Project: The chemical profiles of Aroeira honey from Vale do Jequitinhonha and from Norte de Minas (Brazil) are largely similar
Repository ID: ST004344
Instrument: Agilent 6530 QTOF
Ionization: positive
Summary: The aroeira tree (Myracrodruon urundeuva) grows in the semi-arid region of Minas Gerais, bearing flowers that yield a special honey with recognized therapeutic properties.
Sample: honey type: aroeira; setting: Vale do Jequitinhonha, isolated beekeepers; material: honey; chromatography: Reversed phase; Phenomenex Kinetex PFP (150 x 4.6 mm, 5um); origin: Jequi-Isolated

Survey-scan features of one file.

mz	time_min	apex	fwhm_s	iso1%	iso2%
119.087	10.40	1.4e3	5	-	-
120.081	10.41	3.2e3	7	-	-
149.096	10.41	3.0e3	5	-	-
315.159	10.41	1.6e3	6	-	-
165.127	10.41	1.5e3	5	-	-
207.100	10.41	1.4e3	6	-	-
127.074	10.41	1.2e3	13	-	-
152.904	10.41	1.1e3	7	-	-
170.997	10.41	1.0e3	4	-	-
122.058	10.41	1.0e3	7	-	-
121.101	10.42	2.2e3	6	-	-
266.119	10.42	1.7e3	5	-	-
217.108	10.42	1.3e3	9	-	-
309.100	10.42	1.3e3	3	-	-
147.116	10.42	1.2e3	6	-	-
248.134	10.43	9.1e2	3	-	-
207.032	10.43	9.1e2	12	-	-
121.097	10.44	1.8e3	6	-	-
261.127	10.44	1.7e3	20	-	-
124.991	10.44	1.2e3	10	-	-
131.086	10.44	1.1e3	11	-	-
138.965	10.44	1.0e3	5	-	-
441.298	10.44	8.9e2	36	-	-
503.308	10.45	1.3e3	4	-	-
185.073	10.45	9.9e2	5	-	-
369.063	10.45	9.8e2	15	-	-
351.171	10.45	2.2e3	6	-	-
329.173	10.45	2.0e3	11	-	-
189.128	10.45	1.7e3	7	-	-
520.335	10.45	1.4e3	4	-	-
235.026	10.45	1.2e3	4	-	-
139.008	10.45	1.1e3	6	-	-
133.102	10.45	9.0e2	7	-	-
229.016	10.46	2.2e3	6	-	-
197.070	10.46	2.0e3	5	-	-
141.003	10.46	9.5e2	13	-	-
352.171	10.46	9.2e2	3	-	-
194.121	10.46	9.0e2	10	-	-
279.157	10.46	9.0e2	3	-	-
263.127	10.47	3.0e3	4	-	-
200.060	10.47	2.3e3	8	-	-
123.117	10.47	2.1e3	5	-	-
287.112	10.47	2.1e3	8	-	-
365.100	10.47	1.5e3	3	-	-
135.080	10.47	1.2e3	23	-	-
321.096	10.47	1.1e3	4	-	-
328.143	10.47	1.1e3	4	-	-
111.082	10.47	1.1e3	18	-	-
293.100	10.47	1.1e3	5	-	-
343.172	10.47	9.6e2	5	-	-
293.127	10.47	9.6e2	10	-	-
127.039	10.47	9.0e2	17	-	-
138.091	10.48	1.9e3	11	-	-
303.175	10.48	1.6e3	13	-	-
312.164	10.48	1.5e3	6	-	-
219.060	10.48	1.3e3	8	-	-
211.006	10.48	1.2e3	9	-	-
273.099	10.48	1.1e3	7	-	-
139.075	10.48	1.1e3	2	-	-
195.033	10.49	2.8e3	8	-	-
179.056	10.49	1.2e3	4	-	-
183.092	10.50	2.8e3	8	-	-
393.108	10.50	1.4e3	4	-	-
132.103	10.50	1.1e3	11	-	-
126.950	10.50	9.7e2	4	-	-
539.270	10.50	1.6e3	3	-	-
109.075	10.50	1.6e3	28	-	-
167.064	10.50	1.1e3	6	-	-
455.183	10.50	9.0e2	3	-	-
289.127	10.50	9.0e2	4	-	-
339.131	10.51	1.0e3	7	-	-
209.115	10.52	2.8e3	15	-	-
363.119	10.52	9.3e2	7	-	-
313.174	10.52	9.0e2	7	-	-
249.147	10.53	9.7e2	7	-	-
207.034	10.53	9.2e2	5	-	-
329.171	10.54	1.8e3	9	-	-
355.126	10.54	1.7e3	5	-	-
199.065	10.54	1.6e3	9	-	-
111.088	10.54	1.5e3	6	-	-
167.035	10.54	1.2e3	7	-	-
374.196	10.54	1.2e3	5	-	-
209.154	10.54	9.4e2	7	-	-
197.049	10.55	2.5e3	8	-	-
355.130	10.55	1.8e3	4	-	-
125.097	10.55	1.4e3	7	-	-
391.285	10.55	1.3e3	61	-	-
323.138	10.55	1.2e3	3	-	-
267.119	10.56	1.0e3	2	-	-
167.038	10.56	1.2e3	16	-	-
123.081	10.56	1.1e3	4	-	-
304.183	10.56	9.4e2	3	-	-
123.118	10.57	1.2e3	7	-	-
217.107	10.58	2.3e3	7	-	-
438.238	10.58	1.6e3	9	-	-
100.932	10.58	1.5e3	21	-	-
111.044	10.58	1.4e3	11	-	-
287.109	10.58	1.2e3	4	-	-
388.132	10.58	1.2e3	38	-	-
385.148	10.58	1.1e3	7	-	-
120.954	10.58	9.6e2	17	-	-
318.158	10.58	9.1e2	7	-	-
331.109	10.58	8.9e2	16	-	-
477.202	10.59	1.4e3	4	-	-
110.072	10.59	1.3e3	30	-	-
265.025	10.59	1.1e3	37	-	-
391.288	10.60	9.3e2	8	-	-
347.121	10.61	2.3e3	28	-	-
315.156	10.61	1.8e3	16	-	-
155.071	10.61	1.1e3	6	-	-
348.088	10.61	9.7e2	12	-	-
240.095	10.61	1.6e3	5	-	-
180.147	10.61	1.0e3	17	-	-
216.980	10.61	1.0e3	11	-	-
144.103	10.61	9.1e2	21	-	-
134.944	10.61	8.8e2	10	-	-
133.100	10.62	1.1e3	7	-	-
251.126	10.63	2.8e3	4	25	-
139.076	10.63	1.1e3	4	-	-
122.969	10.63	8.7e2	5	-	-
267.114	10.64	1.6e3	19	-	-
150.128	10.64	1.3e3	5	-	-
122.068	10.64	1.2e3	5	-	-
162.112	10.64	8.8e2	17	-	-
245.080	10.65	1.5e3	19	-	-
151.074	10.65	1.1e3	5	-	-
150.092	10.65	1.0e3	7	-	-
151.110	10.65	1.0e3	8	-	-
261.123	10.66	1.8e3	5	-	-
303.180	10.66	1.8e3	5	-	-
280.099	10.66	1.4e3	3	-	-
165.090	10.66	1.0e3	12	-	-
365.104	10.66	1.0e3	4	-	-
167.064	10.66	9.5e2	7	-	-
279.158	10.66	8.8e2	4	-	-
241.944	10.66	2.3e3	96	-	-
371.125	10.66	1.9e3	4	-	-
141.960	10.66	1.3e3	12	-	-
205.017	10.66	1.2e3	3	-	-
163.039	10.66	1.1e3	13	-	-
213.071	10.67	1.5e3	3	-	-
345.153	10.68	1.1e3	8	-	-
217.105	10.68	1.1e3	5	-	-
151.113	10.68	9.7e2	21	-	-
335.100	10.69	2.4e3	10	-	-
279.162	10.69	1.7e3	13	-	-
107.050	10.69	1.0e3	8	-	-
349.183	10.69	9.2e2	8	-	-
179.143	10.70	2.8e3	32	-	-
263.092	10.70	1.2e3	5	-	-
305.158	10.70	1.1e3	28	-	-
114.954	10.70	9.2e2	7	-	-
479.212	10.70	8.7e2	3	-	-
455.183	10.71	2.8e3	6	41	-
547.333	10.71	1.2e3	4	-	-
348.086	10.71	1.1e3	16	-	-
348.124	10.71	1.0e3	8	-	-
164.929	10.71	8.6e2	19	-	-
314.130	10.72	2.0e3	7	-	-
220.098	10.72	1.7e3	5	-	-
383.128	10.72	1.2e3	4	-	-
330.177	10.72	1.0e3	8	-	-
268.066	10.72	9.8e2	9	-	-
151.076	10.72	2.5e3	5	-	-
105.070	10.72	2.2e3	20	-	-
350.111	10.72	1.4e3	3	-	-
309.126	10.72	1.3e3	17	-	-
119.049	10.72	1.2e3	9	-	-
174.092	10.72	1.1e3	7	-	-
105.034	10.72	1.1e3	29	-	-
190.048	10.72	1.0e3	4	-	-
118.041	10.72	1.0e3	6	-	-
431.102	10.73	3.0e3	4	32	-
281.035	10.73	2.7e3	5	-	-
219.060	10.73	2.5e3	5	-	-
161.061	10.73	2.0e3	7	-	-
265.056	10.73	2.0e3	4	-	-
123.081	10.73	1.8e3	7	-	-
135.081	10.73	1.7e3	6	-	-
369.147	10.73	1.5e3	6	-	-
134.072	10.73	1.5e3	5	-	-
333.006	10.73	1.4e3	5	-	-
365.108	10.73	1.1e3	8	-	-
211.028	10.73	1.1e3	7	-	-
103.054	10.73	9.7e2	4	-	-
135.044	10.74	2.9e3	6	-	-
315.153	10.74	2.0e3	6	-	-
179.070	10.74	1.8e3	7	-	-
292.986	10.74	1.2e3	4	-	-
266.059	10.74	9.6e2	3	-	-
324.136	10.74	9.3e2	6	-	-
165.055	10.75	2.1e3	15	-	-
110.070	10.75	1.6e3	18	-	-
189.067	10.75	1.5e3	4	-	-
194.118	10.75	9.3e2	28	-	-
261.045	10.75	8.8e2	7	-	-
383.157	10.75	8.6e2	6	-	-
198.054	10.76	1.0e3	4	-	-
138.965	10.76	9.8e2	17	-	-
216.124	10.76	8.8e2	6	-	-
